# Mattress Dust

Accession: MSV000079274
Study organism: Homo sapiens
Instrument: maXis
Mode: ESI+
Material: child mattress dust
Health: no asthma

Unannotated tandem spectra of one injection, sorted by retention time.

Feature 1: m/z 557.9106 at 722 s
555.422 100
227.199 83
133.086 47

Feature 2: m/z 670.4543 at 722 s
670.453 100
668.569 12
667.570 15
652.537 9
651.534 23
371.228 12
369.371 9
283.264 9
177.112 40
133.086 60

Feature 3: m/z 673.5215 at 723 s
673.522 100
671.959 1
671.458 3
670.957 4
670.456 4

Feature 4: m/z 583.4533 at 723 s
583.454 100
581.495 1
581.391 1
580.504 1
383.277 1
228.202 1

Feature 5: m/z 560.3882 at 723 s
560.389 100
227.198 8

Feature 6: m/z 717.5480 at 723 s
717.547 100
715.526 9
714.508 6
283.266 5

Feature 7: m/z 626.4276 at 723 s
626.429 100
613.341 4
608.514 4
607.511 6
369.367 4
327.201 7
221.137 4
177.112 11
133.086 18
117.090 3

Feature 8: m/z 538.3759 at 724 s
538.376 100

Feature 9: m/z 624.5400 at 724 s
622.545 14
613.336 14
607.511 32
327.203 32
325.349 13
227.197 18
221.139 18
178.115 14
177.112 51
133.086 100

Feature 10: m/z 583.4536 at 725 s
583.453 100
133.085 3

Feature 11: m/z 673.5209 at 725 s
673.521 100
671.498 20
670.951 6
670.489 14
283.258 4

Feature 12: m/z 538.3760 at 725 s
538.373 100
227.199 5

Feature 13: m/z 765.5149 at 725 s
765.514 100
313.309 3
307.262 4
255.268 5
227.196 3
197.228 3

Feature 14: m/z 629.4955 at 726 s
629.496 100
627.929 2
627.435 6
626.933 11
626.428 8

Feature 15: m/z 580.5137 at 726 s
564.499 35
563.491 43
525.294 28
283.177 68
255.230 29
227.200 52
195.120 22
177.114 58
133.086 100

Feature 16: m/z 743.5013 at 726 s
743.502 100
313.306 3
197.227 2

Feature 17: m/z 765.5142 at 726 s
765.514 100
308.265 3
307.263 9
269.248 4
197.224 5

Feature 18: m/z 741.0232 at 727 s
738.607 13
228.202 22
227.200 100
177.110 22
133.084 17

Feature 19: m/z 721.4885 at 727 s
721.490 100
702.396 2
701.397 2
307.260 4
133.086 2

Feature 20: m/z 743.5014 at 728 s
743.503 100
228.203 3

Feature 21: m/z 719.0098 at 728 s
716.534 100
715.533 42
701.387 58
313.311 35
307.262 46
197.224 40
177.114 53
133.083 32
117.090 35

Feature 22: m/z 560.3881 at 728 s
560.389 100
539.289 5

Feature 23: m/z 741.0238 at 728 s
228.204 16
227.200 100
177.112 12
133.086 8

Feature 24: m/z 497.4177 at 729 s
497.418 100
495.567 10
494.852 2
494.564 12
494.345 1
271.322 2
270.316 1

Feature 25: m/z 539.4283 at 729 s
539.427 100
538.877 14
538.377 22

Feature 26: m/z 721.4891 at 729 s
721.490 100
719.531 3
701.394 2
307.260 3
269.249 5
197.223 3

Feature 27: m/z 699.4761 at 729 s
699.477 100
697.535 3
658.372 2
657.370 3
227.200 2

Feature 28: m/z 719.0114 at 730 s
716.530 81
715.535 47
701.389 46
677.453 35
307.262 100
197.224 68
177.115 36
117.090 39

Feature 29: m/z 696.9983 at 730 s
694.576 18
657.368 27
228.203 34
227.200 100
197.228 25
133.087 13

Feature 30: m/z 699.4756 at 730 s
699.476 100
697.525 1
657.362 2
313.307 2

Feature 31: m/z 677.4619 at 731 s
677.462 100
675.536 2
674.530 1
672.383 1
671.384 1
613.346 2
605.378 2
549.316 2
308.268 2
283.264 2

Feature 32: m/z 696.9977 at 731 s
657.362 14
228.205 32
227.200 100
197.229 16
166.091 8
133.087 21

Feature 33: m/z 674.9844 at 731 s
672.390 48
671.381 93
313.312 47
307.264 100
283.261 45
255.268 55
197.226 58
177.115 75
133.088 65
117.090 49

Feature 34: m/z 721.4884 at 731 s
721.489 100
701.384 5
677.469 5
307.262 6

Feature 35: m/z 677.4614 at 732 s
677.463 100
672.382 1
671.386 2
613.341 1
283.262 2
269.247 3
255.232 1
177.110 1
133.086 1

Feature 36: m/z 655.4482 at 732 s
655.448 100
653.493 3
627.353 2

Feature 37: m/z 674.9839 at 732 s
672.511 56
672.385 51
671.501 67
671.383 100
613.337 40
307.261 51
283.259 48
197.227 55
134.091 55
117.090 34

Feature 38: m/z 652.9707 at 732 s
628.357 39
627.349 76
569.313 47
547.330 35
313.308 41
227.199 100
197.224 39
175.130 37
133.088 61
117.091 34

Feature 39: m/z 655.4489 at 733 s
655.448 100
653.499 2
627.356 3
569.312 2
313.313 1
255.265 1
133.086 1

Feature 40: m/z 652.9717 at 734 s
627.355 51
569.321 48
228.203 29
227.200 100
133.086 38

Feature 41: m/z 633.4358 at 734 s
633.435 100
631.527 3
630.485 2
583.327 2
526.291 2
309.276 2
308.265 3
307.263 5
283.261 2
269.247 3

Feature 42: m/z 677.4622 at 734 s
677.461 100
674.522 3
671.378 3
614.331 3
613.337 5
283.266 5
269.246 12
255.229 4

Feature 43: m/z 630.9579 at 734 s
628.486 23
583.335 22
525.289 20
308.264 28
307.261 100
297.281 21
255.270 21
233.179 19
197.226 23
133.085 20

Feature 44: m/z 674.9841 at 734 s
672.505 100
672.379 27
671.505 72
297.281 30
283.262 54

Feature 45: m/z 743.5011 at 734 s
743.503 100
327.331 4

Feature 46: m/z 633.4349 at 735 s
633.437 100
631.527 3
631.437 1
583.324 2
525.295 1
309.276 1
297.278 1
283.263 4
269.245 1

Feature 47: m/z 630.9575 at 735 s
628.494 42
583.332 91
526.286 41
525.286 67
307.262 100
297.278 89
269.246 54
133.086 63
117.089 64

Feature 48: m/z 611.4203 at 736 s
611.423 100
609.466 4
609.409 1
597.335 2
539.299 1
284.267 3
283.263 9
255.233 3
133.083 2

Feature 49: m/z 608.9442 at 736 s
606.517 26
605.510 28
598.342 19
597.341 31
311.292 20
284.268 13
283.263 100
255.233 13
177.111 14
144.076 14

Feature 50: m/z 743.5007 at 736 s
743.502 100

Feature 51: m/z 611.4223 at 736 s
611.423 100
609.468 3
597.343 2
311.295 2
284.268 2
283.263 11
255.231 2

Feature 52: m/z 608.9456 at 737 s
606.514 32
605.513 26
597.344 38
539.305 24
481.259 19
284.262 24
283.262 100
255.231 30
227.203 15
133.087 22

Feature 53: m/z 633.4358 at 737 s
633.436 100
631.528 9
583.326 3
525.291 2
309.280 3
297.278 3
283.263 4
269.247 9
227.200 2

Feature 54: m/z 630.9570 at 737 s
525.287 99
133.087 100

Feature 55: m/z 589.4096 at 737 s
589.411 100
495.277 2
307.262 2

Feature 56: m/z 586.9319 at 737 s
553.319 65
495.280 26
437.232 28
307.261 100
133.087 32

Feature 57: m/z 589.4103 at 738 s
589.411 100
554.324 1
553.318 2
495.277 1
307.267 3

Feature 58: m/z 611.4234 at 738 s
611.424 100
609.470 4
609.398 2
597.347 2
311.295 4
284.268 3
283.262 20
255.231 7

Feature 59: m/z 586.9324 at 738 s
584.456 50
553.320 100
495.272 42
307.265 62
133.087 64
127.145 40
117.093 42

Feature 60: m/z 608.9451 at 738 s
606.513 45
605.515 43
598.347 16
597.347 38
284.266 20
283.265 100
227.200 69
133.086 19
117.092 16

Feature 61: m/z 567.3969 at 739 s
567.397 100
565.443 3
509.296 2

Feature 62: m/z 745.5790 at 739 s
745.582 100
744.001 11
743.504 11

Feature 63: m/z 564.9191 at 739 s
451.247 100
393.211 99
175.133 83

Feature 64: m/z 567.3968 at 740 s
567.397 100
565.451 5
509.291 2
451.257 2

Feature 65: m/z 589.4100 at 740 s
589.409 100

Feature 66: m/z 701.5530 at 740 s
701.553 100
699.977 13
699.534 7
699.475 19
309.278 2

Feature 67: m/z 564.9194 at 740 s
563.548 100

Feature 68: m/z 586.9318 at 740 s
553.314 100

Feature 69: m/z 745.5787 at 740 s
745.580 100
744.001 5
743.498 7

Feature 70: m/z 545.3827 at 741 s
545.383 100

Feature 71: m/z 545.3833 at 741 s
545.383 100
269.242 4

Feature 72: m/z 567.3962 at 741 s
567.395 100
565.447 3
393.210 5

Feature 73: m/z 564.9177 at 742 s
451.248 100

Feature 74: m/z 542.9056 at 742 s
523.315 100

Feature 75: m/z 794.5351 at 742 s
794.534 100
792.045 3
789.451 4
313.307 3
227.201 9
197.223 3

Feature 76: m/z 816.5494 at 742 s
816.549 100
773.042 4
197.226 5

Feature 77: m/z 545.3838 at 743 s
545.384 100
465.266 6

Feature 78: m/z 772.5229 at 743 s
772.524 100
745.419 5
255.269 3

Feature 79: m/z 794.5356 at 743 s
794.537 100
789.442 4
227.202 7

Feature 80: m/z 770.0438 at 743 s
745.428 45
314.315 43
255.271 50
197.226 78
133.085 100

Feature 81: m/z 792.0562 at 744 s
790.447 38
789.602 100
789.443 39
788.592 49
313.303 36
175.132 32
133.085 36

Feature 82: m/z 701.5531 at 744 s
701.554 100
699.981 2
699.536 2
699.477 2
309.277 2

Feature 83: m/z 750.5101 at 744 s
750.511 100
701.390 3
313.311 2
228.202 2
227.199 21
141.164 2

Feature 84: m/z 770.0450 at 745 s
745.418 100
255.267 59
177.111 88
133.085 79

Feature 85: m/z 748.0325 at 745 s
745.579 100
702.404 19
701.398 23
313.313 14
255.267 15
227.200 21
197.228 12
177.110 21
133.086 17
117.092 11

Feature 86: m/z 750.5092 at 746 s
750.509 100
702.393 2
701.394 4
255.267 2
228.202 3
227.201 17

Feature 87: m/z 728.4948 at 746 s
728.497 100
715.407 3
197.226 1
141.163 2

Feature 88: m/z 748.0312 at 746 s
745.575 100
744.565 63
701.393 31
255.268 25
227.198 20
177.110 39
144.076 20
133.086 25

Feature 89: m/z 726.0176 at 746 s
715.409 100
658.366 61
657.361 47
255.266 45
188.102 54
141.165 37
133.085 48
117.094 38

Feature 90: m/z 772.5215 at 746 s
772.522 100
117.097 6

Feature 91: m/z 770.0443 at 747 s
767.617 100
177.108 72

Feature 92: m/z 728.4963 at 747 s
728.497 100
726.597 2
715.411 3
657.367 2
313.314 2
197.224 2

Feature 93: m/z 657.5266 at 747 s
657.526 100
655.951 1
655.509 5
655.453 2

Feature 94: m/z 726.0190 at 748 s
723.604 58
715.405 62
657.363 100
313.308 50

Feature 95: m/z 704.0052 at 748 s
701.554 100
672.387 5
671.385 13
613.344 8
313.308 5
255.269 9
227.202 7
197.225 6
177.114 5
141.163 6

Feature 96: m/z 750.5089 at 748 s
750.507 100
227.199 20

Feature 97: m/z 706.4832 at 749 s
706.483 100
703.558 2
703.449 1
702.558 2
671.380 2
613.338 1
255.272 1
228.205 1
227.201 23
177.113 2

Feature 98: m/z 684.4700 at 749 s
684.470 100
682.562 2
682.516 2
681.561 3
627.351 2
309.277 2
197.225 2

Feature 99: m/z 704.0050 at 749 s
701.550 100
700.542 37
672.392 8
671.385 14
313.313 8
227.199 20
117.092 16

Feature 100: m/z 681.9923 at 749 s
679.563 55
627.357 77
255.269 90
177.112 70
155.179 58
141.166 68
133.086 79
117.090 100
